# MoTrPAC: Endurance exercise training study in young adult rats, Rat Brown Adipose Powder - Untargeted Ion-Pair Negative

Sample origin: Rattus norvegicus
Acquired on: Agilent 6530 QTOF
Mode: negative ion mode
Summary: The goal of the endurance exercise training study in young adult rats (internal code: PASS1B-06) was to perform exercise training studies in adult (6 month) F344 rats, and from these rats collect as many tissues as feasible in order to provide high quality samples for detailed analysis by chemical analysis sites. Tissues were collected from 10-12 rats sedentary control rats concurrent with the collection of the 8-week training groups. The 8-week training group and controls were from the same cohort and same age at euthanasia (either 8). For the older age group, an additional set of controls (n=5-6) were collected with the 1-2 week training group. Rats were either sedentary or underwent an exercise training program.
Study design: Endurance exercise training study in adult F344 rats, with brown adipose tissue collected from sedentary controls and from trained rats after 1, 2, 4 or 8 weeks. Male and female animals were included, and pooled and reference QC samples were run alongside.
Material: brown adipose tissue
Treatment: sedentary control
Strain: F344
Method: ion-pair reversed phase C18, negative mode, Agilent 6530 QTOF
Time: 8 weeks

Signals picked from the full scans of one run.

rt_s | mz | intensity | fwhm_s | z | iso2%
130 | 409.129 | 7.2e3 | 9 | 1 | -
130 | 383.126 | 7.1e3 | 8 | - | -
130 | 354.083 | 4.5e3 | 9 | 1 | -
130 | 580.168 | 3.1e3 | 7 | - | -
130 | 535.112 | 2.3e3 | 7 | - | -
130 | 497.150 | 2.0e3 | 10 | - | -
131 | 480.203 | 8.8e3 | 8 | 1 | -
131 | 562.205 | 5.0e3 | 9 | 1 | -
131 | 633.279 | 4.4e3 | 7 | 1 | -
131 | 568.224 | 3.4e3 | 8 | - | -
131 | 733.246 | 2.8e3 | 6 | - | -
131 | 548.155 | 2.7e3 | 7 | - | -
131 | 604.240 | 2.4e3 | 5 | - | -
131 | 467.047 | 2.4e3 | 23 | - | -
131 | 620.120 | 2.3e3 | 19 | 1 | -
131 | 622.212 | 2.1e3 | 9 | - | -
132 | 430.223 | 8.9e3 | 6 | - | -
132 | 491.131 | 4.9e3 | 11 | - | -
132 | 639.298 | 4.2e3 | 7 | - | -
132 | 415.147 | 4.1e3 | 9 | - | -
132 | 498.175 | 3.9e3 | 6 | 1 | 52
132 | 457.181 | 3.9e3 | 8 | - | -
132 | 189.097 | 3.8e3 | 8 | - | -
132 | 536.209 | 3.5e3 | 7 | - | -
132 | 339.163 | 3.2e3 | 7 | - | -
132 | 507.160 | 3.1e3 | 8 | - | -
132 | 601.271 | 3.0e3 | 6 | - | -
132 | 651.251 | 2.8e3 | 6 | - | -
132 | 424.090 | 2.5e3 | 7 | - | -
132 | 360.150 | 2.5e3 | 6 | - | -
132 | 473.063 | 2.3e3 | 10 | - | -
132 | 405.104 | 2.2e3 | 8 | - | -
132 | 638.093 | 2.1e3 | 10 | - | -
132 | 379.119 | 2.1e3 | 6 | - | -
133 | 304.103 | 9.2e3 | 9 | 1 | -
133 | 436.242 | 8.1e3 | 7 | - | -
133 | 486.220 | 7.1e3 | 8 | 1 | -
133 | 530.193 | 6.2e3 | 5 | 1 | 32
133 | 451.163 | 4.5e3 | 8 | - | -
133 | 427.102 | 4.0e3 | 9 | - | -
133 | 469.136 | 3.8e3 | 8 | - | -
133 | 683.267 | 3.4e3 | 9 | - | -
133 | 250.952 | 3.0e3 | 12 | - | -
133 | 551.138 | 2.7e3 | 11 | - | -
133 | 454.215 | 2.5e3 | 5 | - | -
133 | 471.131 | 2.5e3 | 10 | - | -
133 | 701.232 | 2.4e3 | 5 | - | -
133 | 689.284 | 2.4e3 | 7 | - | -
134 | 519.116 | 2.8e3 | 7 | - | -
134 | 509.105 | 2.5e3 | 10 | - | -
135 | 325.042 | 8.1e3 | 10 | - | -
135 | 398.062 | 3.4e3 | 11 | - | -
135 | 290.944 | 2.1e3 | 14 | - | -
136 | 380.089 | 3.6e3 | 11 | - | -
136 | 446.068 | 3.3e3 | 15 | - | -
136 | 533.171 | 2.6e3 | 8 | - | -
137 | 381.009 | 4.5e3 | 6 | - | -
137 | 628.045 | 3.2e3 | 6 | - | -
137 | 456.996 | 2.9e3 | 4 | - | -
137 | 463.012 | 2.4e3 | 4 | - | -
137 | 480.064 | 2.0e3 | 12 | - | -
138 | 534.085 | 3.9e3 | 7 | - | -
138 | 458.103 | 3.3e3 | 19 | - | -
138 | 610.072 | 2.2e3 | 11 | - | -
138 | 371.083 | 2.2e3 | 25 | - | -
138 | 412.069 | 2.1e3 | 5 | - | -
139 | 529.176 | 4.8e3 | 12 | - | -
139 | 605.159 | 3.9e3 | 15 | - | -
139 | 390.050 | 3.0e3 | 20 | - | -
139 | 505.085 | 2.7e3 | 14 | - | -
139 | 554.057 | 2.2e3 | 14 | - | -
139 | 699.117 | 2.1e3 | 22 | - | -
139 | 472.127 | 2.1e3 | 5 | - | -
140 | 523.156 | 8.4e3 | 21 | - | -
140 | 470.056 | 6.9e3 | 20 | - | -
140 | 517.040 | 3.9e3 | 14 | 1 | -
140 | 688.187 | 3.4e3 | 11 | - | -
141 | 447.172 | 8.8e3 | 12 | - | -
141 | 294.095 | 6.7e3 | 23 | - | -
141 | 612.202 | 6.7e3 | 10 | 1 | 46
141 | 600.249 | 5.1e3 | 11 | - | -
141 | 517.139 | 3.5e3 | 22 | - | -
141 | 453.193 | 3.5e3 | 11 | - | -
141 | 617.114 | 3.1e3 | 23 | 1 | -
141 | 670.119 | 2.2e3 | 10 | - | -
141 | 537.107 | 2.1e3 | 12 | - | -
141 | 643.168 | 2.0e3 | 9 | - | -
142 | 459.125 | 9.4e3 | 11 | 1 | 44
142 | 417.065 | 8.6e3 | 9 | - | -
142 | 671.322 | 6.6e3 | 9 | 1 | -
142 | 270.005 | 5.7e3 | 11 | - | -
142 | 136.108 | 4.9e3 | 7 | - | -
142 | 594.134 | 4.6e3 | 10 | - | -
142 | 277.084 | 4.3e3 | 8 | - | -
142 | 524.265 | 4.1e3 | 8 | - | -
142 | 561.171 | 4.0e3 | 9 | - | -
142 | 588.213 | 4.0e3 | 9 | - | -
142 | 741.191 | 3.9e3 | 8 | - | -
142 | 748.414 | 3.8e3 | 6 | - | -
142 | 310.151 | 3.8e3 | 9 | - | -
142 | 677.256 | 3.0e3 | 7 | - | -
142 | 812.362 | 2.9e3 | 6 | - | -
142 | 824.398 | 2.9e3 | 6 | - | -
142 | 571.149 | 2.8e3 | 7 | - | -
142 | 218.111 | 2.7e3 | 17 | - | -
142 | 563.166 | 2.5e3 | 6 | - | -
142 | 173.962 | 2.5e3 | 7 | - | -
142 | 983.408 | 2.4e3 | 5 | - | -
142 | 514.037 | 2.3e3 | 9 | - | -
142 | 429.101 | 2.3e3 | 6 | - | -
142 | 613.310 | 2.2e3 | 5 | - | -
142 | 677.341 | 2.2e3 | 6 | - | -
142 | 842.371 | 2.1e3 | 5 | - | -
142 | 430.160 | 2.1e3 | 6 | - | -
143 | 442.261 | 1.1e4 | 8 | - | -
143 | 1079.939 | 9.4e3 | 3 | - | -
143 | 754.349 | 8.9e3 | 6 | 1 | 40
143 | 454.216 | 8.8e3 | 7 | 1 | 34
143 | 607.292 | 8.7e3 | 6 | 1 | 49
143 | 380.177 | 8.3e3 | 8 | - | -
143 | 742.396 | 8.1e3 | 6 | 1 | -
143 | 588.113 | 7.4e3 | 9 | 1 | 59
143 | 423.083 | 6.9e3 | 10 | 1 | -
143 | 595.338 | 6.7e3 | 7 | - | -
143 | 374.116 | 6.0e3 | 8 | - | -
143 | 536.219 | 5.8e3 | 8 | - | -
143 | 760.368 | 5.4e3 | 6 | - | -
143 | 435.038 | 4.9e3 | 8 | 1 | 64
143 | 818.379 | 4.7e3 | 6 | 1 | -
143 | 889.453 | 4.4e3 | 6 | 1 | -
143 | 895.473 | 4.1e3 | 6 | - | -
143 | 907.425 | 4.0e3 | 5 | 1 | 47
143 | 765.279 | 4.0e3 | 8 | 1 | 49
143 | 836.353 | 3.7e3 | 7 | 1 | 46
143 | 748.327 | 3.3e3 | 6 | - | -
143 | 456.120 | 3.2e3 | 11 | - | -
143 | 446.194 | 3.0e3 | 5 | - | -
143 | 299.138 | 3.0e3 | 6 | - | -
143 | 714.244 | 2.9e3 | 7 | - | -
143 | 606.277 | 2.8e3 | 7 | - | -
143 | 288.180 | 2.8e3 | 6 | - | -
143 | 308.046 | 2.7e3 | 21 | - | -
143 | 883.434 | 2.6e3 | 5 | - | -
143 | 375.120 | 2.6e3 | 7 | - | -
143 | 753.329 | 2.5e3 | 8 | - | -
143 | 487.090 | 2.5e3 | 9 | - | -
143 | 729.239 | 2.5e3 | 7 | - | -
143 | 913.444 | 2.5e3 | 5 | - | -
143 | 747.210 | 2.4e3 | 6 | - | -
143 | 564.178 | 2.4e3 | 6 | - | -
143 | 588.317 | 2.4e3 | 5 | - | -
143 | 317.102 | 2.4e3 | 8 | - | -
143 | 538.217 | 2.4e3 | 9 | - | -
143 | 1060.498 | 2.4e3 | 4 | - | -
143 | 380.131 | 2.4e3 | 6 | - | -
143 | 841.263 | 2.3e3 | 8 | - | -
143 | 894.268 | 2.3e3 | 7 | - | -
143 | 410.082 | 2.3e3 | 4 | - | -
143 | 576.281 | 2.3e3 | 4 | - | -
143 | 608.178 | 2.1e3 | 7 | - | -
143 | 758.360 | 2.0e3 | 4 | - | -
144 | 736.376 | 1.1e4 | 6 | 1 | -
144 | 665.303 | 8.7e3 | 9 | 1 | -
144 | 99.926 | 8.6e3 | 17 | - | -
144 | 132.924 | 8.1e3 | 13 | - | -
144 | 594.229 | 8.0e3 | 10 | 1 | -
144 | 683.276 | 7.3e3 | 8 | 1 | 53
144 | 215.065 | 6.7e3 | 9 | - | -
144 | 100.934 | 5.8e3 | 12 | - | -
144 | 576.160 | 4.6e3 | 9 | 1 | -
144 | 432.032 | 4.6e3 | 8 | - | -
144 | 383.141 | 4.4e3 | 10 | - | -
144 | 246.029 | 4.3e3 | 12 | - | -
144 | 689.295 | 4.2e3 | 8 | - | -
144 | 606.183 | 4.0e3 | 10 | - | -
144 | 371.188 | 3.9e3 | 10 | - | -
144 | 558.162 | 3.7e3 | 6 | - | -
144 | 549.214 | 3.7e3 | 8 | - | -
144 | 303.044 | 3.6e3 | 10 | - | -
144 | 618.221 | 3.5e3 | 9 | - | -
144 | 747.305 | 3.4e3 | 9 | - | -
144 | 465.145 | 3.4e3 | 10 | - | -
144 | 659.285 | 3.3e3 | 8 | - | -
144 | 723.221 | 3.1e3 | 7 | 1 | -
144 | 445.192 | 3.0e3 | 5 | - | -
144 | 111.021 | 2.9e3 | 14 | - | -
144 | 830.332 | 2.8e3 | 6 | - | -
144 | 527.195 | 2.7e3 | 7 | - | -
144 | 901.406 | 2.6e3 | 4 | - | -
144 | 534.211 | 2.5e3 | 7 | - | -
144 | 743.190 | 2.2e3 | 6 | - | -
144 | 538.119 | 2.2e3 | 10 | - | -
144 | 690.185 | 2.2e3 | 10 | 1 | -
144 | 771.299 | 2.1e3 | 9 | - | -
144 | 604.080 | 2.1e3 | 11 | - | -
144 | 912.335 | 2.1e3 | 6 | - | -
144 | 735.170 | 2.1e3 | 5 | - | -
144 | 547.149 | 2.1e3 | 21 | - | -
144 | 691.292 | 2.0e3 | 6 | - | -
145 | 396.139 | 8.4e3 | 11 | 1 | -
145 | 570.143 | 7.7e3 | 8 | - | -
145 | 114.935 | 7.3e3 | 11 | - | -
145 | 694.207 | 4.3e3 | 11 | 1 | 47
145 | 623.132 | 3.9e3 | 20 | - | -
145 | 676.234 | 3.5e3 | 10 | - | -
145 | 383.144 | 3.1e3 | 10 | - | -
145 | 759.261 | 2.9e3 | 7 | - | -
145 | 303.943 | 2.9e3 | 15 | - | -
145 | 696.277 | 2.7e3 | 6 | - | -
145 | 609.193 | 2.7e3 | 9 | 1 | -
145 | 368.077 | 2.6e3 | 13 | - | -
145 | 585.109 | 2.5e3 | 7 | - | -
145 | 741.287 | 2.2e3 | 7 | - | -
145 | 457.123 | 2.1e3 | 8 | - | -
145 | 670.213 | 2.1e3 | 18 | - | -
146 | 541.130 | 7.4e3 | 13 | 1 | 44
146 | 306.051 | 7.2e3 | 18 | - | -
146 | 388.053 | 6.9e3 | 24 | - | -
146 | 115.921 | 4.1e3 | 15 | - | -
146 | 118.928 | 3.5e3 | 15 | - | -
146 | 535.110 | 3.2e3 | 14 | - | -
146 | 430.079 | 3.2e3 | 15 | - | -
146 | 770.192 | 2.6e3 | 10 | - | -
146 | 110.025 | 2.6e3 | 12 | - | -
147 | 360.998 | 6.6e3 | 16 | 1 | -
147 | 376.098 | 4.7e3 | 26 | - | -
147 | 552.060 | 3.6e3 | 8 | - | -
147 | 499.068 | 3.1e3 | 22 | - | -
147 | 472.053 | 2.9e3 | 18 | - | -
147 | 478.142 | 2.8e3 | 13 | - | -
147 | 483.140 | 2.5e3 | 4 | - | -
147 | 487.131 | 2.4e3 | 7 | - | -
147 | 705.136 | 2.4e3 | 5 | - | -
147 | 524.159 | 2.4e3 | 14 | - | -
147 | 565.147 | 2.3e3 | 14 | - | -
147 | 599.143 | 2.3e3 | 21 | - | -
147 | 345.992 | 2.2e3 | 19 | - | -
147 | 472.123 | 2.1e3 | 9 | - | -
147 | 521.053 | 2.0e3 | 13 | - | -
148 | 452.083 | 7.2e3 | 10 | - | -
148 | 464.037 | 3.8e3 | 28 | - | -
148 | 467.949 | 2.4e3 | 9 | - | -
148 | 588.028 | 2.2e3 | 7 | - | -
148 | 549.047 | 2.0e3 | 6 | - | -
149 | 359.004 | 6.1e3 | 9 | - | -
149 | 325.065 | 6.0e3 | 9 | - | -
149 | 546.041 | 4.0e3 | 9 | - | -
149 | 628.042 | 3.4e3 | 10 | - | -
149 | 494.072 | 3.2e3 | 8 | - | -
149 | 441.007 | 2.9e3 | 7 | - | -
149 | 143.992 | 2.9e3 | 7 | - | -
149 | 554.055 | 2.6e3 | 6 | - | -
149 | 412.068 | 2.5e3 | 9 | - | -
149 | 488.051 | 2.4e3 | 9 | - | -
149 | 548.039 | 2.3e3 | 8 | - | -
150 | 528.069 | 2.6e3 | 28 | - | -
150 | 401.052 | 2.3e3 | 6 | - | -
150 | 634.060 | 2.2e3 | 10 | - | -
150 | 670.029 | 2.1e3 | 8 | - | -
150 | 449.978 | 2.1e3 | 9 | - | -
150 | 710.045 | 2.0e3 | 6 | - | -
152 | 141.017 | 8.7e3 | 16 | - | -
152 | 387.027 | 2.4e3 | 12 | - | -
153 | 392.965 | 5.7e3 | 17 | - | -
153 | 505.001 | 3.9e3 | 13 | - | -
153 | 416.979 | 2.9e3 | 17 | - | -
153 | 580.986 | 2.8e3 | 13 | - | -
153 | 534.922 | 2.7e3 | 17 | - | -
153 | 545.015 | 2.1e3 | 14 | - | -
154 | 299.006 | 1.0e4 | 16 | 1 | -
154 | 381.009 | 7.9e3 | 16 | - | -
154 | 398.982 | 7.4e3 | 18 | - | -
154 | 374.994 | 6.0e3 | 14 | - | -
154 | 456.996 | 4.8e3 | 14 | - | -
154 | 498.983 | 4.2e3 | 14 | - | -
154 | 574.947 | 3.9e3 | 13 | 1 | -
154 | 232.870 | 3.3e3 | 15 | - | -
154 | 638.972 | 3.1e3 | 12 | - | -
154 | 394.962 | 2.9e3 | 14 | - | -
154 | 318.976 | 2.5e3 | 20 | - | -
154 | 674.943 | 2.2e3 | 14 | - | -
154 | 562.989 | 2.2e3 | 15 | - | -
154 | 600.955 | 2.1e3 | 6 | - | -
154 | 658.941 | 2.1e3 | 11 | - | -
154 | 592.934 | 2.1e3 | 17 | - | -
155 | 474.969 | 6.8e3 | 14 | 1 | 41
155 | 556.971 | 5.9e3 | 14 | 1 | -
155 | 463.013 | 5.5e3 | 15 | - | -
155 | 340.995 | 4.0e3 | 14 | - | -
155 | 434.950 | 3.9e3 | 17 | - | -
155 | 400.980 | 3.3e3 | 14 | 1 | -
155 | 510.936 | 3.0e3 | 10 | - | -
155 | 267.936 | 2.7e3 | 8 | - | -
155 | 492.947 | 2.6e3 | 13 | - | -
155 | 532.926 | 2.4e3 | 11 | - | -
155 | 594.935 | 2.3e3 | 10 | - | -
155 | 529.924 | 2.2e3 | 16 | - | -
155 | 714.961 | 2.0e3 | 11 | - | -
156 | 236.971 | 5.5e3 | 21 | - | -
156 | 422.998 | 4.4e3 | 13 | - | -
156 | 598.957 | 3.6e3 | 13 | - | -
156 | 538.997 | 3.6e3 | 15 | - | -
156 | 621.000 | 3.0e3 | 9 | - | -
156 | 296.901 | 2.7e3 | 13 | - | -
156 | 616.924 | 2.7e3 | 11 | - | -
156 | 305.024 | 2.6e3 | 15 | - | -
156 | 334.977 | 2.5e3 | 16 | - | -
156 | 410.938 | 2.4e3 | 18 | - | -
156 | 429.950 | 2.3e3 | 12 | - | -
156 | 270.942 | 2.1e3 | 6 | - | -
157 | 480.985 | 6.5e3 | 14 | 1 | 41
157 | 516.955 | 4.6e3 | 12 | - | -
157 | 511.952 | 2.3e3 | 12 | - | -
158 | 316.979 | 5.6e3 | 19 | - | -
158 | 435.965 | 2.6e3 | 13 | - | -
158 | 552.885 | 2.3e3 | 14 | - | -
162 | 358.947 | 2.8e3 | 15 | - | -
163 | 276.942 | 3.1e3 | 11 | - | -
170 | 982.004 | 2.6e3 | 22 | - | -
179 | 305.023 | 4.0e3 | 15 | - | -
179 | 287.050 | 2.2e3 | 10 | - | -
180 | 129.061 | 4.6e3 | 11 | - | -
183 | 368.924 | 2.3e3 | 43 | - | -
189 | 387.118 | 4.2e3 | 10 | - | -
191 | 59.015 | 2.3e3 | 41 | - | -
193 | 476.963 | 2.1e3 | 11 | - | -
195 | 440.969 | 2.5e3 | 41 | - | -
195 | 532.923 | 2.2e3 | 22 | - | -
196 | 516.955 | 4.4e3 | 39 | 1 | -
196 | 434.952 | 3.8e3 | 41 | - | -
196 | 492.945 | 2.3e3 | 23 | - | -
197 | 576.939 | 2.6e3 | 30 | - | -
198 | 416.980 | 3.3e3 | 39 | - | -
199 | 422.998 | 4.4e3 | 39 | - | -
199 | 538.998 | 2.3e3 | 36 | - | -
200 | 365.919 | 3.9e3 | 31 | - | -
200 | 447.921 | 3.3e3 | 33 | - | -
200 | 232.870 | 3.1e3 | 38 | - | -
200 | 450.926 | 2.2e3 | 42 | - | -
200 | 374.927 | 2.0e3 | 12 | - | -
201 | 498.983 | 4.2e3 | 38 | - | -
201 | 505.000 | 2.6e3 | 38 | - | -
201 | 334.977 | 2.4e3 | 24 | - | -
201 | 510.936 | 2.3e3 | 35 | - | -
201 | 390.860 | 2.2e3 | 17 | - | -
203 | 340.994 | 3.6e3 | 30 | - | -
203 | 435.965 | 2.8e3 | 33 | - | -
203 | 534.921 | 2.5e3 | 7 | - | -
204 | 598.957 | 3.1e3 | 35 | - | -
204 | 518.951 | 3.0e3 | 31 | - | -
204 | 476.962 | 2.4e3 | 21 | - | -
205 | 592.940 | 2.2e3 | 36 | - | -
206 | 580.985 | 2.4e3 | 31 | - | -
207 | 556.970 | 3.8e3 | 40 | - | -
208 | 134.895 | 2.7e3 | 18 | - | -
211 | 118.926 | 2.6e3 | 18 | - | -
211 | 347.947 | 2.4e3 | 37 | - | -
213 | 440.028 | 4.2e3 | 11 | - | -
213 | 429.949 | 3.1e3 | 33 | - | -
213 | 507.066 | 2.4e3 | 11 | - | -
214 | 249.979 | 4.2e3 | 20 | - | -
214 | 383.014 | 2.3e3 | 15 | - | -
214 | 525.038 | 2.0e3 | 11 | - | -
215 | 349.077 | 5.1e3 | 11 | - | -
215 | 267.935 | 2.9e3 | 33 | - | -
215 | 534.923 | 2.3e3 | 10 | - | -
215 | 580.974 | 2.2e3 | 11 | - | -
215 | 445.031 | 2.1e3 | 12 | 1 | -
215 | 431.080 | 2.0e3 | 10 | - | -
216 | 425.063 | 4.4e3 | 11 | 1 | -
216 | 535.155 | 3.8e3 | 10 | 1 | -
217 | 443.036 | 4.6e3 | 12 | - | -
217 | 406.991 | 3.1e3 | 9 | - | -
218 | 158.939 | 7.9e3 | 36 | - | -
219 | 291.989 | 6.0e3 | 35 | 1 | -
219 | 511.952 | 3.3e3 | 34 | - | -
219 | 529.924 | 2.9e3 | 34 | - | -
220 | 189.958 | 2.1e3 | 35 | - | -
221 | 114.934 | 2.4e3 | 9 | - | -
221 | 385.010 | 2.0e3 | 13 | - | -
222 | 436.108 | 3.1e3 | 4 | - | -
223 | 522.064 | 2.4e3 | 6 | - | -
223 | 168.028 | 2.4e3 | 13 | - | -
224 | 337.063 | 3.4e3 | 13 | - | -
224 | 147.049 | 3.1e3 | 11 | - | -
225 | 516.048 | 2.8e3 | 10 | - | -
225 | 700.046 | 2.4e3 | 11 | 1 | -
226 | 678.063 | 2.5e3 | 9 | 1 | -
227 | 215.961 | 9.8e3 | 6 | 1 | -
227 | 132.924 | 8.4e3 | 6 | 1 | -
227 | 201.982 | 5.4e3 | 6 | 1 | -
227 | 115.921 | 5.2e3 | 7 | - | -
227 | 227.961 | 5.1e3 | 6 | 1 | -
227 | 99.926 | 4.8e3 | 27 | - | -
227 | 100.934 | 3.9e3 | 7 | - | -
227 | 500.081 | 3.0e3 | 11 | - | -
227 | 478.098 | 2.3e3 | 9 | 1 | -
227 | 128.035 | 2.2e3 | 8 | - | -
228 | 346.011 | 7.4e3 | 11 | - | -
228 | 349.019 | 7.4e3 | 10 | - | -
